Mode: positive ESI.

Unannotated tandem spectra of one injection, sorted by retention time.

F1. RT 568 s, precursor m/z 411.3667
mz:411.3640 int:100
mz:281.1673 int:5
mz:409.3793 int:5
mz:241.2175 int:5
mz:130.0760 int:4
mz:409.0960 int:4
mz:83.0921 int:4
mz:267.1235 int:4
mz:121.0662 int:4
mz:173.1311 int:4
mz:161.1338 int:4
mz:399.7397 int:4
mz:310.3064 int:3
mz:229.0342 int:3
mz:299.1307 int:3
mz:249.1658 int:3
mz:132.9772 int:3
mz:93.0707 int:3
mz:97.1132 int:3
mz:351.1997 int:3
mz:102.0621 int:3
mz:166.0571 int:3
mz:252.1218 int:3
mz:328.1495 int:3
mz:344.7682 int:3
mz:156.1112 int:2
mz:175.1575 int:2
mz:191.1790 int:2

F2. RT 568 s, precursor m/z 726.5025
mz:726.4999 int:100
mz:258.1759 int:12
mz:724.5279 int:11
mz:99.0811 int:10
mz:686.4387 int:10
mz:685.4273 int:9
mz:411.2356 int:9
mz:223.1060 int:8
mz:455.9472 int:8
mz:689.7626 int:8
mz:186.1290 int:7
mz:333.2239 int:7
mz:339.8915 int:7
mz:266.1822 int:7
mz:364.7361 int:7
mz:500.3867 int:7
mz:554.3690 int:6
mz:614.9231 int:6
mz:312.1890 int:6
mz:394.2422 int:6
mz:482.8688 int:6
mz:87.0432 int:6
mz:419.2495 int:6
mz:518.3369 int:6
mz:591.3504 int:6
mz:722.9834 int:5
mz:359.2234 int:5
mz:391.7663 int:5

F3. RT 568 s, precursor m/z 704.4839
mz:704.4883 int:100
mz:702.4300 int:21
mz:702.5217 int:17
mz:283.2607 int:16
mz:99.0810 int:16
mz:702.0080 int:16
mz:193.1541 int:14
mz:701.5116 int:14
mz:101.0983 int:13
mz:211.1001 int:13
mz:389.2381 int:13
mz:701.4720 int:13
mz:267.1724 int:11
mz:450.9708 int:11
mz:471.4483 int:11
mz:281.8521 int:10
mz:365.1055 int:10
mz:657.3016 int:10
mz:701.3416 int:10
mz:233.1616 int:10
mz:335.2358 int:10
mz:525.3497 int:10
mz:702.9601 int:10
mz:349.8870 int:9
mz:598.8811 int:9
mz:101.0826 int:9
mz:203.1835 int:8
mz:350.2258 int:8

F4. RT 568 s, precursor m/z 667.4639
mz:117.0934 int:100
mz:244.1595 int:94
mz:487.8158 int:68
mz:665.4366 int:68
mz:215.1535 int:63
mz:204.1527 int:60
mz:305.8634 int:60
mz:371.9095 int:58
mz:664.4643 int:56
mz:385.2380 int:53
mz:496.3811 int:53
mz:195.8093 int:52
mz:374.2087 int:52
mz:137.0581 int:48
mz:283.2607 int:47
mz:664.9435 int:47
mz:665.4130 int:47
mz:159.1236 int:45
mz:351.9813 int:45
mz:388.2483 int:45
mz:617.9208 int:45
mz:663.7831 int:45
mz:287.8386 int:44
mz:316.2065 int:44
mz:175.1286 int:42
mz:259.8497 int:42
mz:499.2472 int:42
mz:663.4431 int:42

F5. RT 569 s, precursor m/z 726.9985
mz:727.0040 int:100
mz:117.0923 int:27
mz:725.0154 int:22
mz:723.4959 int:19
mz:115.0728 int:19
mz:283.3032 int:18
mz:393.7492 int:17
mz:460.2872 int:17
mz:725.4981 int:16
mz:283.2665 int:14
mz:668.1306 int:14
mz:258.8884 int:13
mz:627.7774 int:13
mz:724.5214 int:13
mz:723.1766 int:12
mz:663.4808 int:12
mz:249.1391 int:11
mz:504.3166 int:11
mz:233.8140 int:11
mz:324.8828 int:11
mz:669.1329 int:11
mz:641.4382 int:10
mz:686.4456 int:10
mz:321.1101 int:10
mz:424.2734 int:10
mz:614.8843 int:10
mz:501.3332 int:9
mz:663.4298 int:9

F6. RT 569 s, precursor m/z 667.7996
mz:667.7927 int:100
mz:117.0921 int:51
mz:385.2295 int:39
mz:166.1308 int:37
mz:665.4417 int:34
mz:215.1508 int:33
mz:665.2455 int:26
mz:429.2945 int:24
mz:409.7666 int:23
mz:651.1983 int:23
mz:665.3860 int:22
mz:214.1594 int:21
mz:317.8872 int:21
mz:355.0542 int:20
mz:255.1798 int:19
mz:518.0095 int:19
mz:233.1821 int:18
mz:429.1280 int:18
mz:661.8911 int:18
mz:664.4651 int:18
mz:227.2464 int:17
mz:179.1255 int:17
mz:237.1601 int:17
mz:264.1486 int:16
mz:384.1388 int:16
mz:628.8860 int:16
mz:99.0825 int:15
mz:195.1367 int:15

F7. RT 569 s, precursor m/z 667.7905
mz:667.7864 int:100
mz:665.4278 int:23
mz:175.1337 int:23
mz:664.4633 int:22
mz:157.1026 int:18
mz:117.0915 int:16
mz:664.5980 int:15
mz:285.8385 int:14
mz:409.2666 int:13
mz:665.4882 int:13
mz:367.2689 int:13
mz:229.8303 int:13
mz:664.6976 int:12
mz:563.3777 int:12
mz:101.0950 int:11
mz:99.0820 int:11
mz:137.1021 int:11
mz:438.7945 int:11
mz:665.3419 int:11
mz:275.1954 int:11
mz:305.8754 int:10
mz:283.2594 int:10
mz:411.9320 int:10
mz:663.1369 int:10
mz:255.1788 int:9
mz:429.2784 int:9
mz:188.1450 int:8
mz:233.1796 int:8

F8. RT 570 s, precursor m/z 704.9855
mz:704.9855 int:100
mz:702.5062 int:50
mz:117.0933 int:22
mz:701.9959 int:17
mz:701.4975 int:16
mz:703.2508 int:15
mz:702.5585 int:14
mz:467.3059 int:12
mz:703.0156 int:12
mz:289.1619 int:11
mz:174.1065 int:11
mz:585.0661 int:11
mz:667.4559 int:10
mz:175.1089 int:10
mz:305.1520 int:10
mz:485.3310 int:10
mz:702.8668 int:10
mz:157.1190 int:9
mz:203.0536 int:9
mz:335.0623 int:9
mz:355.2742 int:9
mz:467.8067 int:9
mz:680.4630 int:9
mz:438.7848 int:9
mz:277.1530 int:9
mz:702.9596 int:9
mz:219.1615 int:8
mz:364.0406 int:8

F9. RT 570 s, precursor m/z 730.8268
mz:730.8348 int:100
mz:727.0021 int:79
mz:727.5336 int:50
mz:727.4966 int:42
mz:728.5141 int:30
mz:728.0183 int:25
mz:101.0760 int:15
mz:728.9918 int:14
mz:393.2743 int:13
mz:177.1184 int:12
mz:728.7342 int:12
mz:729.0504 int:12
mz:729.1823 int:12
mz:727.8802 int:11
mz:281.1863 int:11
mz:229.7526 int:10
mz:508.3756 int:10
mz:708.4256 int:10
mz:687.4429 int:10
mz:89.0580 int:10
mz:505.3398 int:10
mz:412.4468 int:9
mz:429.2771 int:9
mz:115.0734 int:9
mz:360.7531 int:9
mz:157.1255 int:9
mz:252.1570 int:9
mz:339.7263 int:9

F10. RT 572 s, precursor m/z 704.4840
mz:704.4813 int:100
mz:702.0219 int:31
mz:283.2588 int:24
mz:175.1415 int:17
mz:701.8220 int:16
mz:99.0789 int:15
mz:701.5224 int:15
mz:701.4806 int:14
mz:419.2355 int:13
mz:647.9608 int:11
mz:687.9479 int:11
mz:101.0938 int:10
mz:308.8733 int:10
mz:445.2808 int:10
mz:203.0535 int:10
mz:233.1781 int:10
mz:301.2007 int:10
mz:694.4483 int:9
mz:659.6967 int:9
mz:166.1017 int:9
mz:177.1049 int:9
mz:615.9252 int:8
mz:227.1009 int:8
mz:389.2318 int:8
mz:460.3872 int:8
mz:592.9104 int:8
mz:701.5729 int:8
mz:325.3033 int:8

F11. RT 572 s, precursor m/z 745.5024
mz:745.5061 int:100
mz:743.5455 int:38
mz:660.4622 int:21
mz:273.1850 int:18
mz:739.5694 int:14
mz:603.9008 int:13
mz:228.1432 int:13
mz:201.1286 int:12
mz:347.0506 int:12
mz:742.5932 int:12
mz:413.1806 int:12
mz:668.1246 int:12
mz:673.5838 int:12
mz:660.9529 int:11
mz:743.2653 int:11
mz:175.1176 int:11
mz:176.1358 int:11
mz:214.1370 int:11
mz:361.2491 int:11
mz:535.3646 int:11
mz:742.5509 int:11
mz:371.0959 int:10
mz:569.3841 int:10
mz:589.7220 int:10
mz:677.4550 int:10
mz:741.5571 int:10
mz:215.1472 int:10
mz:333.1913 int:10

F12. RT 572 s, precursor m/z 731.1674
mz:731.1634 int:100
mz:727.5045 int:21
mz:729.5812 int:18
mz:727.5542 int:16
mz:728.4855 int:15
mz:99.0825 int:14
mz:728.5772 int:13
mz:728.9634 int:13
mz:726.9556 int:11
mz:729.1738 int:11
mz:175.1268 int:10
mz:101.0637 int:10
mz:234.1711 int:9
mz:729.5182 int:9
mz:727.9684 int:9
mz:100.0833 int:9
mz:629.9084 int:9
mz:691.8362 int:9
mz:108.0845 int:8
mz:505.3230 int:8
mz:664.4435 int:8
mz:680.4851 int:8
mz:253.1907 int:8
mz:291.2149 int:8
mz:679.8209 int:8
mz:482.8106 int:8
mz:676.7831 int:8
mz:727.9007 int:8

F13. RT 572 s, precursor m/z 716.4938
mz:716.4862 int:100
mz:714.5828 int:16
mz:379.2419 int:14
mz:157.1300 int:13
mz:713.5590 int:13
mz:665.4399 int:13
mz:286.2035 int:12
mz:359.2446 int:12
mz:259.8531 int:11
mz:682.9074 int:11
mz:682.4824 int:11
mz:108.0850 int:11
mz:714.1727 int:11
mz:579.3867 int:10
mz:185.1240 int:10
mz:233.1673 int:10
mz:235.1598 int:10
mz:277.1878 int:10
mz:471.8221 int:10
mz:215.1438 int:10
mz:298.8836 int:10
mz:565.8971 int:10
mz:103.0758 int:9
mz:135.0010 int:9
mz:711.4158 int:9
mz:339.1353 int:9
mz:526.3317 int:9
mz:621.4468 int:9

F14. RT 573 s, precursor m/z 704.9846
mz:704.9811 int:100
mz:703.0184 int:30
mz:701.4951 int:23
mz:702.4677 int:18
mz:237.1523 int:15
mz:331.2070 int:14
mz:660.1017 int:14
mz:283.2618 int:12
mz:702.5569 int:11
mz:191.1006 int:11
mz:373.7449 int:11
mz:676.0822 int:10
mz:702.5220 int:10
mz:175.1354 int:9
mz:179.1133 int:9
mz:257.8336 int:9
mz:505.3274 int:9
mz:416.2576 int:9
mz:433.9268 int:9
mz:655.4260 int:9
mz:380.2513 int:9
mz:594.9114 int:9
mz:99.0805 int:8
mz:648.5469 int:8
mz:235.1596 int:8
mz:252.1700 int:8
mz:460.8193 int:8
mz:569.4583 int:8

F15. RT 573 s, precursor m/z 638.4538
mz:638.4478 int:100
mz:205.0831 int:14
mz:634.9290 int:14
mz:635.4069 int:13
mz:283.2752 int:13
mz:636.4441 int:13
mz:438.2782 int:12
mz:236.2388 int:11
mz:284.2655 int:11
mz:267.1770 int:11
mz:625.7481 int:10
mz:340.2792 int:10
mz:482.2937 int:10
mz:553.0455 int:10
mz:437.2257 int:10
mz:610.4428 int:10
mz:244.1623 int:9
mz:484.3152 int:9
mz:309.2002 int:9
mz:369.3403 int:9
mz:81.0296 int:9
mz:99.0763 int:9
mz:472.2996 int:9
mz:522.6526 int:9
mz:599.3799 int:9
mz:146.1150 int:8
mz:243.1541 int:8
mz:245.1081 int:8

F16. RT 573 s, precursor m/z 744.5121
mz:742.4761 int:100
mz:741.5869 int:87
mz:742.5963 int:84
mz:660.9597 int:81
mz:175.1337 int:74
mz:661.4724 int:68
mz:741.4594 int:66
mz:707.2475 int:62
mz:680.3022 int:61
mz:613.9156 int:51
mz:579.0242 int:48
mz:322.1029 int:45
mz:677.4482 int:45
mz:687.1391 int:45
mz:719.0046 int:45
mz:335.2851 int:44
mz:660.4657 int:44
mz:740.3640 int:44
mz:101.0709 int:43
mz:292.1693 int:43
mz:404.9552 int:43
mz:497.3006 int:43
mz:744.5109 int:43
mz:108.0865 int:42
mz:722.8138 int:42
mz:184.8913 int:40
mz:283.2627 int:40
mz:351.7478 int:40

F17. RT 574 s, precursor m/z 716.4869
mz:716.4896 int:100
mz:713.5711 int:29
mz:235.1747 int:21
mz:77.0641 int:20
mz:509.0129 int:18
mz:496.3261 int:17
mz:216.1557 int:16
mz:714.1657 int:16
mz:447.3109 int:15
mz:682.9618 int:15
mz:619.9099 int:15
mz:671.1953 int:15
mz:714.2322 int:15
mz:108.0882 int:15
mz:322.2381 int:15
mz:713.9833 int:15
mz:196.1393 int:14
mz:561.3456 int:14
mz:486.9862 int:14
mz:114.0627 int:13
mz:381.0275 int:13
mz:640.9544 int:13
mz:662.7773 int:13
mz:99.0790 int:12
mz:351.2370 int:12
mz:554.3667 int:12
mz:569.2945 int:12
mz:714.5168 int:12

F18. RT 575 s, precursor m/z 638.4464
mz:638.4485 int:100
mz:186.1244 int:10
mz:283.2578 int:9
mz:635.4169 int:8
mz:635.1182 int:8
mz:636.5052 int:8
mz:117.0913 int:7
mz:598.7365 int:7
mz:620.5957 int:7
mz:635.5120 int:7
mz:569.3953 int:7
mz:636.4603 int:7
mz:353.3116 int:7
mz:570.3637 int:7
mz:548.5432 int:6
mz:209.0806 int:6
mz:115.0812 int:6
mz:86.1042 int:5
mz:596.4310 int:5
mz:634.6584 int:5
mz:636.4077 int:5
mz:467.1186 int:5
mz:590.0749 int:5
mz:611.4164 int:5
mz:635.4718 int:5
mz:341.2063 int:5
mz:394.7329 int:5
mz:416.2778 int:5

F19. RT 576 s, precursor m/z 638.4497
mz:638.4470 int:100
mz:636.4595 int:15
mz:245.0736 int:5
mz:115.0402 int:5
mz:247.8341 int:5
mz:283.2650 int:4
mz:635.9552 int:4
mz:279.1827 int:4
mz:186.1231 int:4
mz:185.1186 int:3
mz:190.9047 int:3
mz:457.2652 int:3
mz:377.2257 int:3
mz:240.2390 int:3
mz:296.8635 int:3
mz:357.2757 int:3
mz:402.2577 int:3
mz:547.0544 int:3
mz:635.8812 int:3
mz:99.0798 int:3
mz:289.1396 int:3
mz:353.2802 int:3
mz:518.9888 int:3
mz:149.1332 int:3
mz:206.1418 int:3
mz:237.0725 int:3
mz:81.0260 int:3
mz:281.8540 int:3

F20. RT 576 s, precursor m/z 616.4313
mz:616.4368 int:100
mz:413.9803 int:42
mz:331.9475 int:39
mz:283.2640 int:29
mz:540.0007 int:29
mz:246.9194 int:27
mz:265.9472 int:23
mz:475.9928 int:23
mz:493.9941 int:22
mz:283.9079 int:20
mz:613.4821 int:20
mz:415.9641 int:19
mz:287.9491 int:18
mz:612.9036 int:18
mz:309.9485 int:17
mz:613.4250 int:17
mz:254.9252 int:16
mz:274.9324 int:16
mz:391.9688 int:16
mz:269.9368 int:15
mz:333.9470 int:15
mz:348.9997 int:15
mz:558.0350 int:15
mz:247.9312 int:15
mz:254.2404 int:15
mz:457.9863 int:15
mz:244.9295 int:14
mz:267.9402 int:14

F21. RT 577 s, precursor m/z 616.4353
mz:616.4352 int:100
mz:540.0092 int:40
mz:245.9382 int:28
mz:558.0165 int:21
mz:614.0997 int:20
mz:246.9235 int:16
mz:269.9382 int:15
mz:287.9458 int:15
mz:331.9479 int:14
mz:289.9503 int:12
mz:413.9731 int:11
mz:243.9485 int:10
mz:241.9483 int:10
mz:393.9792 int:10
mz:227.9294 int:10
mz:274.9334 int:10
mz:455.9657 int:9
mz:477.9883 int:9
mz:146.9474 int:8
mz:411.3542 int:8
mz:415.9604 int:8
mz:310.3078 int:8
mz:336.9291 int:8
mz:217.1997 int:7
mz:254.9222 int:7
mz:117.0903 int:6
mz:247.9301 int:6
mz:550.9083 int:6

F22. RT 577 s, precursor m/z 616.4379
mz:616.4346 int:100
mz:540.0034 int:18
mz:243.9375 int:14
mz:289.9401 int:14
mz:393.9685 int:12
mz:331.9463 int:12
mz:477.9927 int:12
mz:329.9556 int:11
mz:413.9775 int:10
mz:475.9922 int:9
mz:267.9370 int:9
mz:613.9570 int:9
mz:247.9297 int:8
mz:301.1782 int:8
mz:558.0129 int:8
mz:248.9144 int:7
mz:614.4727 int:7
mz:265.9511 int:7
mz:227.9338 int:6
mz:271.9318 int:6
mz:285.9540 int:6
mz:373.9610 int:6
mz:194.9664 int:6
mz:290.9324 int:6
mz:594.3468 int:6
mz:309.9508 int:6
mz:211.9108 int:6
mz:283.2651 int:6

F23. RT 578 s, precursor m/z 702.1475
mz:702.1506 int:100
mz:699.5439 int:25
mz:190.9091 int:23
mz:175.1335 int:19
mz:700.5872 int:19
mz:700.5118 int:19
mz:437.2771 int:17
mz:137.1107 int:17
mz:190.1387 int:17
mz:675.8155 int:16
mz:698.4340 int:16
mz:243.8291 int:15
mz:157.1194 int:15
mz:569.4378 int:14
mz:233.1719 int:13
mz:115.0669 int:13
mz:338.2328 int:12
mz:619.4001 int:12
mz:699.9031 int:12
mz:99.0726 int:12
mz:177.1451 int:12
mz:339.9049 int:12
mz:633.0612 int:12
mz:679.4703 int:12
mz:196.1339 int:12
mz:677.6931 int:12

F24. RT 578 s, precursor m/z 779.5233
mz:779.5269 int:100
mz:777.5795 int:28
mz:115.0718 int:27
mz:777.5328 int:26
mz:217.1045 int:25
mz:731.7711 int:23
mz:776.8677 int:23
mz:775.2663 int:21
mz:776.0253 int:20
mz:308.2058 int:20
mz:777.2009 int:20
mz:243.1685 int:19
mz:535.8528 int:19
mz:776.5593 int:18
mz:777.9325 int:18
mz:117.0903 int:18
mz:776.6082 int:18
mz:255.2238 int:17
mz:555.4356 int:17
mz:135.0435 int:16
mz:416.9507 int:16
mz:555.3624 int:16
mz:771.7032 int:16
mz:244.1784 int:15
mz:313.2026 int:15
mz:584.8838 int:15
mz:319.2302 int:15
mz:545.3471 int:15

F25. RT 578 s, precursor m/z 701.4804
mz:701.4788 int:100
mz:81.0314 int:22
mz:87.0424 int:18
mz:699.5209 int:18
mz:698.9526 int:17
mz:699.8289 int:16
mz:277.1962 int:14
mz:453.7962 int:14
mz:115.0751 int:14
mz:619.9197 int:14
mz:698.8275 int:14
mz:363.2446 int:13
mz:475.9894 int:13
mz:699.4667 int:13
mz:699.8730 int:13
mz:331.2426 int:13
mz:405.2541 int:13
mz:699.5702 int:13
mz:175.1402 int:12
mz:192.0666 int:12
mz:291.2242 int:12
mz:380.7598 int:11
mz:520.6318 int:11
mz:430.9110 int:11
mz:135.1168 int:11
mz:108.0867 int:10
mz:233.0122 int:10
mz:433.2763 int:10

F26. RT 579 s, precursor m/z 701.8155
mz:701.8153 int:100
mz:117.0910 int:11
mz:195.8024 int:11
mz:699.9583 int:10
mz:698.4774 int:9
mz:699.8458 int:8
mz:699.8879 int:8
mz:283.2911 int:8
mz:285.8538 int:8
mz:585.9683 int:8
mz:81.0763 int:7
mz:310.8789 int:7
mz:399.2975 int:7
mz:659.1887 int:7
mz:554.3712 int:6
mz:137.1331 int:6
mz:200.1226 int:6
mz:682.4781 int:6
mz:267.1792 int:6
mz:460.3087 int:6
mz:87.0455 int:6
mz:496.3353 int:6
mz:654.4243 int:6
mz:371.0145 int:5
mz:279.8926 int:5
mz:438.7806 int:5
mz:108.0876 int:5
mz:567.1552 int:5

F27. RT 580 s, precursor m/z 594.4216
mz:594.4238 int:100
mz:591.4044 int:9
mz:181.0848 int:8
mz:203.0541 int:6
mz:423.0819 int:6
mz:170.1194 int:6
mz:248.8563 int:5
mz:423.0165 int:5
mz:300.8324 int:5
mz:391.2935 int:5
mz:368.3139 int:5
mz:315.9549 int:5
mz:591.4891 int:5
mz:405.2320 int:4
mz:235.1592 int:4
mz:328.3105 int:4
mz:424.0789 int:4
mz:429.1452 int:4
mz:283.2412 int:4
mz:236.1060 int:4
mz:328.3829 int:4
mz:367.1700 int:4
mz:572.1581 int:4
mz:300.1225 int:4
mz:427.3076 int:4
mz:512.0652 int:4
mz:555.9510 int:4
mz:579.5313 int:4

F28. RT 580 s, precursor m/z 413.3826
mz:413.3785 int:100
mz:410.4790 int:26
mz:411.3081 int:26
mz:109.0677 int:25
mz:373.0008 int:21
mz:279.1773 int:18
mz:275.9456 int:17
mz:195.1104 int:16
mz:228.0399 int:16
mz:84.0866 int:16
mz:301.2834 int:16
mz:388.9707 int:16
mz:411.2292 int:15
mz:291.0981 int:14
mz:215.1676 int:12
mz:188.1519 int:12
mz:190.9055 int:12
mz:396.4317 int:12
mz:329.2736 int:11
mz:307.1796 int:10

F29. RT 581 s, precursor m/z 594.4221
mz:594.4179 int:100
mz:592.4086 int:16
mz:283.2621 int:13
mz:368.3378 int:11
mz:173.0897 int:10
mz:367.2192 int:10
mz:317.0594 int:9
mz:281.0375 int:9
mz:252.9689 int:9
mz:411.1460 int:9
mz:97.1025 int:8
mz:97.0626 int:8
mz:407.0210 int:8
mz:555.3915 int:8
mz:343.3260 int:7
mz:525.4006 int:7
mz:592.4479 int:7
mz:377.2225 int:7
mz:435.2716 int:7
mz:293.1428 int:6
mz:309.1270 int:6
mz:348.2560 int:6
mz:440.3215 int:6
mz:80.9473 int:6
mz:203.0275 int:6
mz:349.1655 int:6
mz:426.2143 int:6
mz:426.2931 int:6

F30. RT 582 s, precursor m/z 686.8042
mz:686.8088 int:100
mz:684.7272 int:21
mz:683.5616 int:18
mz:197.1198 int:18
mz:166.1276 int:17
mz:195.8011 int:16
mz:563.3840 int:16
mz:667.8545 int:16
mz:683.5087 int:15
mz:215.1523 int:15
mz:435.2614 int:14
mz:487.2944 int:14
mz:683.9407 int:14
mz:123.1171 int:13
mz:682.8467 int:12
mz:684.9620 int:12
mz:123.0927 int:12
mz:108.0870 int:12
mz:524.8528 int:12
mz:655.4266 int:12
mz:174.0715 int:11
mz:302.2091 int:11
mz:542.4540 int:11
mz:588.4062 int:11
mz:204.1519 int:11
mz:467.3645 int:11
mz:566.3756 int:11
mz:615.1609 int:11

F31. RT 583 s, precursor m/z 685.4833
mz:683.4861 int:100
mz:682.4683 int:84
mz:619.4005 int:63
mz:121.1012 int:57
mz:247.8268 int:57
mz:682.9800 int:57
mz:386.0287 int:54
mz:681.5172 int:54
mz:657.5563 int:52
mz:389.2445 int:51
mz:411.2326 int:51
mz:166.1264 int:49
mz:297.9581 int:49
mz:681.9916 int:46
mz:198.8818 int:43
mz:403.2679 int:43
mz:572.7111 int:43
mz:661.0387 int:43
mz:682.1318 int:43
mz:683.5450 int:43
mz:81.0328 int:42
mz:215.1500 int:42
mz:244.1665 int:42
mz:683.4324 int:42
mz:161.1207 int:40
mz:195.1484 int:40
mz:416.1408 int:40
mz:599.4711 int:40

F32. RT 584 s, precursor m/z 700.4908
mz:108.0953 int:100
mz:697.4283 int:100
mz:475.6714 int:97
mz:517.8354 int:92
mz:533.3091 int:92
mz:231.1586 int:87
mz:447.2971 int:87
mz:629.8976 int:87
mz:217.1040 int:85
mz:101.0605 int:82
mz:456.3251 int:79
mz:662.9406 int:77
mz:698.4424 int:77
mz:437.7939 int:74
mz:676.8690 int:74
mz:531.3046 int:72
mz:616.9188 int:72
mz:697.2975 int:72
mz:590.7266 int:69
mz:670.1879 int:69
mz:681.7354 int:69
mz:681.4852 int:67
mz:697.5671 int:67
mz:223.0776 int:64
mz:596.8625 int:64
mz:697.5185 int:64

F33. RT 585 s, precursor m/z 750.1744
mz:750.1694 int:100
mz:747.0063 int:17
mz:302.2074 int:16
mz:746.4717 int:14
mz:233.1765 int:12
mz:748.5391 int:12
mz:99.0765 int:11
mz:747.5433 int:11
mz:747.3703 int:11
mz:747.8233 int:11
mz:166.1240 int:10
mz:393.1359 int:10
mz:726.7357 int:10
mz:746.7288 int:10
mz:259.1721 int:9
mz:426.7829 int:9
mz:108.0880 int:9
mz:412.9381 int:9
mz:747.1838 int:9
mz:748.5183 int:9
mz:196.1421 int:9
mz:289.1626 int:9
mz:379.2460 int:9
mz:336.9815 int:8
mz:431.2791 int:8
mz:562.3701 int:8
mz:694.4799 int:8
mz:301.1879 int:8

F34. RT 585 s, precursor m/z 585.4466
mz:585.4518 int:100
mz:80.9474 int:15
mz:289.1275 int:15
mz:361.0631 int:13
mz:393.3623 int:11
mz:414.3622 int:11
mz:258.8930 int:10
mz:583.3497 int:10
mz:353.8965 int:10
mz:457.3860 int:9
mz:544.3378 int:9
mz:173.0858 int:8
mz:582.3813 int:8
mz:189.1086 int:8
mz:248.0806 int:8
mz:318.0656 int:8
mz:440.2307 int:8
mz:535.3499 int:8
mz:297.2662 int:7
mz:326.8761 int:7
mz:200.1420 int:7
mz:353.2130 int:7
mz:475.4184 int:7
mz:583.3041 int:7
mz:261.1470 int:7
mz:259.9904 int:6
mz:310.3456 int:6
mz:330.9503 int:6

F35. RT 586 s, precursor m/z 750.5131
mz:750.5161 int:100
mz:748.5511 int:22
mz:748.4888 int:17
mz:556.9210 int:14
mz:736.1504 int:14
mz:747.5295 int:13
mz:747.0501 int:12
mz:565.4019 int:12
mz:489.8322 int:12
mz:233.1778 int:11
mz:748.8735 int:11
mz:431.2761 int:10
mz:692.8245 int:10
mz:539.3388 int:10
mz:548.8669 int:10
mz:249.8540 int:9
mz:496.3782 int:9
mz:351.2383 int:9
mz:745.5495 int:9
mz:166.1283 int:8
mz:264.9835 int:8
mz:605.8900 int:8
mz:702.1573 int:8
mz:218.9930 int:8
mz:565.9135 int:8

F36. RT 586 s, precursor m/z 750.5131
mz:750.5124 int:100
mz:746.5155 int:10
mz:273.1826 int:8
mz:747.5530 int:8
mz:215.1589 int:8
mz:247.8366 int:8
mz:263.8301 int:7
mz:430.3414 int:7
mz:637.9734 int:7
mz:127.0681 int:6
mz:175.1327 int:6
mz:746.7588 int:6
mz:747.2548 int:6
mz:166.1323 int:6
mz:262.0515 int:6
mz:329.1944 int:6
mz:706.4637 int:6
mz:747.4756 int:6
mz:279.0788 int:6
mz:292.1926 int:6
mz:475.8027 int:6
mz:453.3051 int:5
mz:732.2332 int:5
mz:81.0308 int:5
mz:117.0873 int:5
mz:239.1336 int:5
mz:731.0177 int:5
mz:157.1195 int:5

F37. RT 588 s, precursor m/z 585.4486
mz:585.4503 int:100
mz:583.4550 int:4
mz:80.9484 int:4
mz:283.2625 int:4
mz:529.3867 int:3
mz:291.1882 int:3
mz:415.1892 int:3
mz:183.1163 int:3
mz:333.1570 int:3
mz:583.3854 int:3
mz:422.3481 int:3
mz:562.9800 int:2
mz:158.9735 int:2
mz:421.2816 int:2
mz:519.4311 int:2
mz:582.4691 int:2
mz:325.1446 int:2
mz:103.0761 int:2
mz:229.2001 int:2
mz:265.1422 int:2
mz:322.9009 int:2
mz:582.6031 int:2
mz:210.9203 int:2
mz:304.9827 int:2
mz:342.7742 int:2
mz:365.1868 int:2
mz:478.3555 int:2
mz:583.8948 int:2

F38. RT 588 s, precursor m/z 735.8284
mz:735.8309 int:100
mz:733.5086 int:42
mz:734.0123 int:42
mz:733.8500 int:22
mz:733.5563 int:21
mz:723.4986 int:15
mz:173.0827 int:14
mz:241.1248 int:12
mz:273.1693 int:11
mz:728.2944 int:10
mz:732.7386 int:10
mz:505.3015 int:10
mz:397.3598 int:9
mz:706.1633 int:9
mz:723.7509 int:9
mz:702.3990 int:9
mz:325.2193 int:9
mz:350.2231 int:9
mz:453.3055 int:9
mz:129.0884 int:8
mz:365.2134 int:8
mz:571.7300 int:8
mz:692.2195 int:8
mz:522.6766 int:8
mz:581.0703 int:8
mz:653.9480 int:8
mz:491.3234 int:8
mz:725.2178 int:8

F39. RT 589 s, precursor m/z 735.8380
mz:735.8318 int:100
mz:173.0791 int:36
mz:733.5214 int:11
mz:161.1196 int:9
mz:617.0721 int:9
mz:733.9880 int:9
mz:249.1185 int:8
mz:663.9406 int:8
mz:685.4861 int:8
mz:331.2205 int:8
mz:489.3303 int:8
mz:492.3367 int:8
mz:240.1665 int:8
mz:99.0797 int:7
mz:733.1180 int:7
mz:733.3011 int:7
mz:733.8484 int:7
mz:175.1350 int:7
mz:493.9262 int:7
mz:732.0054 int:7
mz:444.7853 int:7
mz:563.3740 int:7
mz:294.2250 int:7
mz:453.2545 int:6
mz:504.0467 int:6
mz:477.2955 int:6
mz:380.2481 int:6
mz:676.4708 int:6

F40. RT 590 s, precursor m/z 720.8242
mz:720.8326 int:100
mz:719.1699 int:38
mz:717.4762 int:23
mz:718.6570 int:23
mz:718.4102 int:20
mz:213.1158 int:19
mz:540.3791 int:19
mz:531.0719 int:18
mz:364.2282 int:17
mz:718.9990 int:16
mz:265.1812 int:16
mz:715.9830 int:16
mz:685.4364 int:15
mz:687.4707 int:14
mz:717.9799 int:14
mz:687.7417 int:14
mz:718.5128 int:14
mz:669.9576 int:14
mz:717.7358 int:13
mz:718.7242 int:13
mz:90.0620 int:13
mz:117.0937 int:13
mz:421.2339 int:13
mz:476.3318 int:13
mz:551.0952 int:13
mz:635.4146 int:13
mz:668.4662 int:13
mz:708.1649 int:12

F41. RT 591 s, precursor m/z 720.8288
mz:720.8222 int:100
mz:717.9761 int:19
mz:718.2408 int:15
mz:717.7363 int:15
mz:244.1643 int:14
mz:175.1252 int:13
mz:717.4808 int:10
mz:717.0266 int:9
mz:517.3314 int:8
mz:683.3468 int:7
mz:326.1469 int:7
mz:563.6418 int:7
mz:699.1747 int:7
mz:717.6013 int:7
mz:329.1898 int:6
mz:205.1509 int:6
mz:244.1902 int:6
mz:344.9133 int:6
mz:353.2648 int:6
mz:505.3540 int:6
mz:718.9828 int:6
mz:468.9653 int:6
mz:407.3128 int:6
mz:275.0186 int:6
mz:139.0741 int:5
mz:718.6544 int:5

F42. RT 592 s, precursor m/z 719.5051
mz:717.9687 int:100
mz:628.8605 int:76
mz:115.0746 int:75
mz:331.7385 int:75
mz:717.5753 int:61
mz:715.4595 int:60
mz:717.0052 int:60
mz:378.8610 int:53
mz:410.0529 int:53
mz:314.8815 int:50
mz:686.7709 int:50
mz:286.8511 int:47
mz:717.7341 int:46
mz:711.3840 int:44
mz:108.0835 int:42
mz:658.5155 int:42
mz:439.1968 int:39
mz:526.5500 int:39
mz:639.7755 int:39
mz:657.4657 int:39
mz:380.2576 int:37
mz:405.2336 int:37
mz:410.1608 int:37
mz:592.0743 int:37
mz:716.1790 int:37
mz:337.2354 int:36
mz:413.1875 int:36
mz:621.4364 int:36

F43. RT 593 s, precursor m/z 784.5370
mz:784.5378 int:100
mz:782.5386 int:38
mz:782.0583 int:24
mz:782.5811 int:23
mz:781.4846 int:16
mz:272.1606 int:14
mz:261.1344 int:14
mz:192.0244 int:12
mz:670.4092 int:12
mz:423.7838 int:11
mz:90.9738 int:11
mz:194.1145 int:11
mz:421.8486 int:11
mz:782.2754 int:11
mz:99.0811 int:10
mz:614.5029 int:10
mz:210.8832 int:10
mz:267.1659 int:10
mz:115.0627 int:9
mz:233.0836 int:9
mz:402.7775 int:9
mz:781.0439 int:9
mz:355.2032 int:9
mz:560.3765 int:8
mz:699.9705 int:8
mz:780.5225 int:8
mz:203.0439 int:8
mz:353.2064 int:8

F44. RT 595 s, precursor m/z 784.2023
mz:782.5447 int:100
mz:782.2878 int:95
mz:784.2009 int:89
mz:782.0696 int:78
mz:273.1869 int:74
mz:667.4601 int:59
mz:781.5680 int:48
mz:780.5505 int:47
mz:281.2001 int:46
mz:780.2083 int:45
mz:781.3215 int:45
mz:469.3648 int:40
mz:493.3050 int:40
mz:605.2965 int:40
mz:717.0897 int:39
mz:166.1292 int:37
mz:203.1843 int:37
mz:726.4627 int:37
mz:563.3708 int:36
mz:237.1616 int:35
mz:448.2959 int:35
mz:753.4809 int:35
mz:780.8681 int:35
mz:147.1222 int:34
mz:311.3127 int:34
mz:699.4656 int:34
mz:731.4475 int:34
mz:777.0201 int:34

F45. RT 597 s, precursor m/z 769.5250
mz:769.5211 int:100
mz:767.5314 int:50
mz:767.7722 int:32
mz:767.9075 int:18
mz:233.1804 int:16
mz:505.3390 int:16
mz:431.0251 int:13
mz:385.7671 int:13
mz:670.4601 int:12
mz:766.5959 int:11
mz:276.1696 int:10
mz:172.1080 int:10
mz:285.1816 int:10
mz:506.3475 int:10
mz:166.1290 int:9
mz:320.8602 int:9
mz:444.3570 int:9
mz:487.3004 int:9
mz:690.4660 int:9
mz:728.4927 int:9
mz:767.4645 int:9
mz:167.1213 int:9
mz:263.0857 int:9
mz:435.9541 int:9
mz:657.4337 int:9
mz:301.1941 int:8
mz:546.8190 int:8

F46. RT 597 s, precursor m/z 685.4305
mz:682.4884 int:100
mz:108.0841 int:87
mz:683.4739 int:74
mz:268.1797 int:60
mz:357.9906 int:58
mz:683.1451 int:58
mz:438.2961 int:55
mz:682.9962 int:55
mz:123.0384 int:52
mz:132.9881 int:52
mz:600.0701 int:52
mz:652.7910 int:52
mz:597.4271 int:50
mz:600.7262 int:50
mz:540.3383 int:48
mz:137.0521 int:47
mz:496.3300 int:47
mz:601.3604 int:47
mz:189.1071 int:45
mz:243.0257 int:45
mz:339.1610 int:45
mz:682.9609 int:45
mz:219.0239 int:44
mz:312.2903 int:42
mz:390.2620 int:42
mz:417.2558 int:42

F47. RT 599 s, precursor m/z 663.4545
mz:663.4629 int:100
mz:495.2648 int:56
mz:551.3326 int:35
mz:607.3964 int:25
mz:552.3309 int:20
mz:660.2107 int:19
mz:661.8060 int:18
mz:385.1469 int:17
mz:439.2107 int:13
mz:327.0849 int:13
mz:383.1470 int:12
mz:409.2260 int:11
mz:660.4742 int:10
mz:361.2119 int:10
mz:431.7706 int:9
mz:537.6764 int:9
mz:621.4455 int:9
mz:197.0654 int:9
mz:401.0478 int:9
mz:455.3383 int:9
mz:607.4812 int:9
mz:238.0498 int:8
mz:303.1021 int:8
mz:608.4261 int:8
mz:328.9831 int:8
mz:659.9845 int:8
mz:376.8145 int:7
mz:384.1543 int:7

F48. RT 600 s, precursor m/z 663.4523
mz:663.4588 int:100
mz:495.2696 int:46
mz:551.3316 int:42
mz:607.3916 int:42
mz:383.1418 int:29
mz:552.3318 int:21
mz:439.1959 int:15
mz:608.3935 int:15
mz:661.4600 int:12
mz:328.0867 int:11
mz:660.4592 int:11
mz:327.0812 int:10
mz:496.2713 int:10
mz:497.2750 int:9
mz:659.9860 int:8
mz:660.7979 int:8
mz:156.9470 int:7
mz:291.1478 int:7
mz:661.3050 int:7
mz:331.2218 int:7
mz:440.2026 int:7
mz:625.9417 int:7
mz:239.1371 int:6
mz:350.2265 int:6
mz:390.2079 int:6
mz:625.4130 int:6
mz:648.1921 int:6
mz:653.0880 int:6

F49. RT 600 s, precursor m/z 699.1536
mz:696.4889 int:100
mz:696.9925 int:68
mz:697.4989 int:35
mz:695.4675 int:34
mz:696.1351 int:16
mz:670.9448 int:15
mz:697.5643 int:14
mz:505.3326 int:14
mz:467.3259 int:14
mz:81.0305 int:13
mz:696.8010 int:13
mz:438.2879 int:12
mz:696.0885 int:12
mz:321.2457 int:12
mz:697.4484 int:11
mz:118.0914 int:11
mz:212.7828 int:11
mz:247.8363 int:11
mz:186.1266 int:10
mz:267.1712 int:10
mz:271.1429 int:10
mz:621.4222 int:9
mz:696.0054 int:9
mz:228.8237 int:9
mz:108.0885 int:9
mz:304.2234 int:9
mz:546.3856 int:9
mz:208.9108 int:9

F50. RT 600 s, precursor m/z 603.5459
mz:603.5463 int:100
mz:601.4467 int:26
mz:213.0043 int:13
mz:434.2182 int:10
mz:600.9338 int:10
mz:534.0464 int:8
mz:309.3342 int:8
mz:267.1172 int:7
mz:526.3170 int:7
mz:264.9775 int:7
mz:601.9277 int:6
mz:218.1033 int:6
mz:233.0077 int:6
mz:563.9806 int:5
mz:597.3141 int:5
mz:333.2418 int:5
mz:237.1140 int:5
mz:585.4361 int:5
mz:88.0248 int:5
mz:297.2923 int:5
mz:286.0585 int:4

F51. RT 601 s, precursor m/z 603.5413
mz:603.5476 int:100
mz:601.4354 int:11
mz:425.3660 int:6
mz:218.0935 int:5
mz:286.8586 int:5
mz:185.1195 int:5
mz:423.4372 int:4
mz:558.9767 int:4
mz:601.0607 int:4
mz:202.9687 int:3
mz:321.2521 int:3
mz:406.7863 int:3
mz:476.1132 int:3
mz:481.3002 int:3
mz:601.9210 int:3
mz:308.2955 int:3
mz:421.3102 int:3
mz:217.0981 int:3
mz:345.1678 int:3
mz:601.5612 int:3
mz:203.0548 int:3
mz:482.0788 int:3
mz:280.1629 int:3
mz:281.3033 int:3
mz:431.9376 int:3
mz:500.2055 int:3
mz:586.2253 int:3
mz:366.2951 int:2
